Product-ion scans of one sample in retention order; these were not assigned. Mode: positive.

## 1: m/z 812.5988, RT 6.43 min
```
812.592 <100>
753.480 <1>
627.528 <23>
341.305 <2>
186.077 <3>
185.076 <4>
184.072 <11>
```

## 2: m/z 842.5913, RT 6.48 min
```
784.582 <100>
184.074 <13>
```

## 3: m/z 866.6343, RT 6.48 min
```
866.634 <17>
808.582 <100>
184.074 <12>
```

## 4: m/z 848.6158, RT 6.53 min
```
848.610 <100>
790.574 <15>
789.464 <1>
184.072 <14>
```

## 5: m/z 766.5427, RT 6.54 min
```
764.113 <7>
625.515 <100>
526.327 <7>
339.289 <10>
184.074 <70>
```

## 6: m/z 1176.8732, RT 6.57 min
```
786.588 <9>
785.584 <51>
784.576 <100>
767.575 <7>
766.568 <7>
753.580 <4>
184.073 <8>
```

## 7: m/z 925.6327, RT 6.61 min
```
925.631 <19>
731.603 <100>
184.074 <17>
```

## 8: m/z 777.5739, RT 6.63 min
```
777.577 <100>
772.623 <3>
772.590 <4>
770.516 <4>
768.561 <5>
766.577 <2>
766.554 <6>
757.583 <5>
757.557 <4>
756.550 <7>
742.584 <3>
731.593 <4>
719.576 <48>
718.568 <7>
637.507 <2>
636.529 <7>
601.505 <2>
385.277 <8>
364.262 <3>
186.077 <3>
185.073 <5>
184.073 <21>
```

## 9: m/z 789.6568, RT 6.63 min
```
731.603 <100>
730.481 <29>
184.073 <36>
```

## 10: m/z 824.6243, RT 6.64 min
```
824.612 <76>
766.572 <100>
184.073 <22>
```

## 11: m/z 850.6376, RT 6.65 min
```
850.631 <30>
792.586 <100>
184.073 <14>
```

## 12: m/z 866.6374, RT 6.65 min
```
808.580 <100>
184.073 <10>
```

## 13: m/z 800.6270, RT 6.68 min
```
742.570 <100>
184.073 <29>
```

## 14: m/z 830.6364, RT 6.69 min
```
830.643 <32>
772.581 <100>
184.073 <18>
```

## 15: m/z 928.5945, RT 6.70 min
```
928.597 <25>
734.564 <100>
184.073 <11>
```

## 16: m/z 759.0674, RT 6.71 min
```
185.076 <14>
184.074 <100>
```

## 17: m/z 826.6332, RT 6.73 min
```
826.635 <25>
768.586 <100>
184.074 <16>
```

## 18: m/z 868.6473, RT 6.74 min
```
868.648 <18>
810.598 <100>
184.073 <11>
```

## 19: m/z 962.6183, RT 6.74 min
```
962.615 <15>
768.584 <100>
184.073 <10>
```

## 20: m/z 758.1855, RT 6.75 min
```
185.076 <10>
184.074 <100>
```

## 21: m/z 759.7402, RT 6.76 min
```
186.077 <6>
185.076 <21>
184.074 <100>
```

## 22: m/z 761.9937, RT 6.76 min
```
759.147 <6>
185.076 <30>
184.074 <100>
125.000 <8>
```

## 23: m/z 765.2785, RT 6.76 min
```
763.598 <5>
763.141 <5>
761.581 <5>
624.497 <5>
580.539 <100>
579.530 <23>
187.079 <8>
186.079 <27>
185.075 <24>
184.074 <45>
```

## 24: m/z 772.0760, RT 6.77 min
```
772.070 <17>
762.590 <7>
761.581 <92>
760.580 <99>
724.500 <12>
723.494 <14>
600.507 <9>
599.494 <11>
185.076 <9>
184.073 <100>
```

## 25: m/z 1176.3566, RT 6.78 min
```
1176.354 <100>
834.591 <14>
832.574 <17>
810.596 <9>
798.604 <12>
797.635 <4>
797.601 <7>
796.622 <15>
796.589 <9>
795.612 <28>
794.630 <7>
794.591 <14>
783.560 <7>
782.561 <35>
762.582 <22>
761.586 <37>
760.583 <70>
759.583 <3>
758.558 <11>
757.607 <4>
723.481 <3>
184.073 <12>
```

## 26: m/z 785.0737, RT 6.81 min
```
783.572 <5>
782.564 <5>
760.586 <6>
185.076 <9>
184.074 <100>
```

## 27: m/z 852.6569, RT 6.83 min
```
852.650 <17>
794.603 <100>
184.074 <12>
```

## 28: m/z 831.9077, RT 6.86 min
```
812.605 <10>
811.604 <93>
810.596 <100>
773.509 <20>
772.563 <12>
649.518 <20>
648.560 <7>
185.076 <6>
184.073 <63>
```

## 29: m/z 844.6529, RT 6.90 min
```
844.644 <18>
786.595 <100>
184.073 <14>
```

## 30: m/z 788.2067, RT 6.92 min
```
786.074 <5>
186.079 <11>
185.077 <36>
184.075 <100>
125.001 <7>
```

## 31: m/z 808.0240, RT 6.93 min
```
788.602 <47>
787.604 <100>
786.599 <81>
749.506 <20>
625.512 <15>
185.078 <6>
184.074 <54>
```

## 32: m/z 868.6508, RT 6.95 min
```
868.648 <17>
810.599 <100>
184.074 <12>
```

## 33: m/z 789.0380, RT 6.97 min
```
186.078 <14>
185.077 <32>
184.074 <100>
125.000 <4>
```

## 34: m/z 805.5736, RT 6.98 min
```
805.570 <100>
787.596 <1>
786.586 <5>
782.567 <1>
765.473 <2>
746.567 <1>
746.517 <3>
665.453 <1>
664.275 <1>
664.253 <1>
663.434 <4>
622.531 <1>
603.532 <5>
506.358 <8>
504.311 <1>
502.328 <11>
186.078 <1>
185.076 <1>
184.073 <6>
```

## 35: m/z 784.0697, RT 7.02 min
```
185.078 <6>
184.074 <100>
```

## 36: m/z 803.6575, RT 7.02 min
```
803.649 <100>
786.599 <3>
745.585 <35>
744.582 <3>
743.571 <2>
451.330 <2>
184.073 <23>
```

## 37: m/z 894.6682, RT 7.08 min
```
894.665 <24>
836.613 <100>
184.072 <11>
```

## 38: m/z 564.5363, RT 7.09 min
```
564.530 <15>
546.521 <100>
528.510 <10>
371.053 <5>
280.263 <8>
264.269 <18>
262.252 <48>
250.254 <4>
```

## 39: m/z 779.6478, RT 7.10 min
```
721.590 <100>
720.587 <8>
638.557 <20>
603.533 <5>
184.073 <15>
```

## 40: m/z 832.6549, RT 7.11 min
```
774.598 <100>
773.510 <15>
649.511 <12>
184.072 <16>
```

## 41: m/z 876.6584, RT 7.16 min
```
818.596 <100>
816.508 <4>
184.072 <10>
```

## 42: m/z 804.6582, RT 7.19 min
```
804.651 <14>
746.603 <100>
253.090 <9>
184.073 <15>
```

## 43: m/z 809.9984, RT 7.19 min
```
807.628 <4>
750.577 <11>
750.509 <9>
626.582 <5>
626.524 <4>
184.073 <100>
```

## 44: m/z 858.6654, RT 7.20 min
```
812.619 <5>
800.615 <100>
799.523 <35>
675.527 <22>
184.074 <13>
```

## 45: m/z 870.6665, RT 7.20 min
```
870.666 <17>
812.612 <100>
184.073 <10>
```

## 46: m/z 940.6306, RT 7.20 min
```
940.631 <31>
746.602 <100>
389.068 <5>
184.073 <10>
```

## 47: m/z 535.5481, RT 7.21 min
```
517.517 <21>
505.518 <5>
283.283 <12>
282.281 <12>
265.273 <100>
264.269 <91>
253.273 <10>
252.268 <9>
```

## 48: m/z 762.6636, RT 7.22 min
```
760.153 <14>
510.355 <4>
184.074 <100>
125.001 <7>
```

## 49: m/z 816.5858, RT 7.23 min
```
816.588 <100>
758.571 <26>
757.509 <23>
633.524 <4>
598.548 <1>
184.074 <6>
```

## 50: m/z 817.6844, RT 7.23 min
```
817.676 <44>
759.636 <100>
759.562 <4>
758.520 <10>
465.345 <4>
184.074 <30>
```

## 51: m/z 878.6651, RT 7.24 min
```
878.668 <15>
820.619 <100>
184.074 <10>
```

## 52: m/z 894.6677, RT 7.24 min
```
894.657 <23>
836.615 <100>
184.074 <9>
```

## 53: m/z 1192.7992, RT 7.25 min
```
1192.801 <100>
1175.770 <8>
1119.711 <13>
1101.709 <1>
1063.648 <15>
1045.656 <2>
1007.583 <9>
989.613 <1>
951.516 <1>
899.596 <1>
897.589 <3>
841.530 <1>
552.531 <1>
534.526 <1>
259.170 <21>
```

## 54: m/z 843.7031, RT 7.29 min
```
785.649 <100>
184.073 <20>
```

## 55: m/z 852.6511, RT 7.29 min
```
852.647 <29>
794.601 <100>
792.514 <5>
184.073 <13>
```

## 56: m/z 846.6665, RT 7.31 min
```
846.659 <20>
788.612 <100>
184.074 <12>
```

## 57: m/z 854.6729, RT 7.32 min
```
854.670 <14>
796.618 <100>
184.073 <12>
```

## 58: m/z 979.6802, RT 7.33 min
```
979.676 <17>
785.651 <100>
184.074 <16>
```

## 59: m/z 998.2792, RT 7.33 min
```
998.289 <100>
963.279 <2>
963.246 <8>
938.597 <2>
804.550 <3>
788.632 <4>
788.587 <2>
762.597 <3>
762.571 <4>
503.113 <4>
503.095 <4>
445.119 <12>
429.085 <16>
415.030 <2>
371.098 <18>
355.071 <19>
341.029 <2>
341.012 <6>
297.082 <3>
281.050 <5>
267.002 <2>
184.078 <2>
```

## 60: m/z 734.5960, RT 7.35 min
```
609.260 <6>
579.532 <52>
327.295 <5>
184.073 <100>
```

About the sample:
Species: Homo sapiens
Study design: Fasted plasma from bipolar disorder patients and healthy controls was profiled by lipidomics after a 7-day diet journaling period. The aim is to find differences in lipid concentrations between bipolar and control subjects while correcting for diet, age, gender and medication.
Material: fasted plasma
Method: positive mode QTOF
Clinical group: healthy control
Title: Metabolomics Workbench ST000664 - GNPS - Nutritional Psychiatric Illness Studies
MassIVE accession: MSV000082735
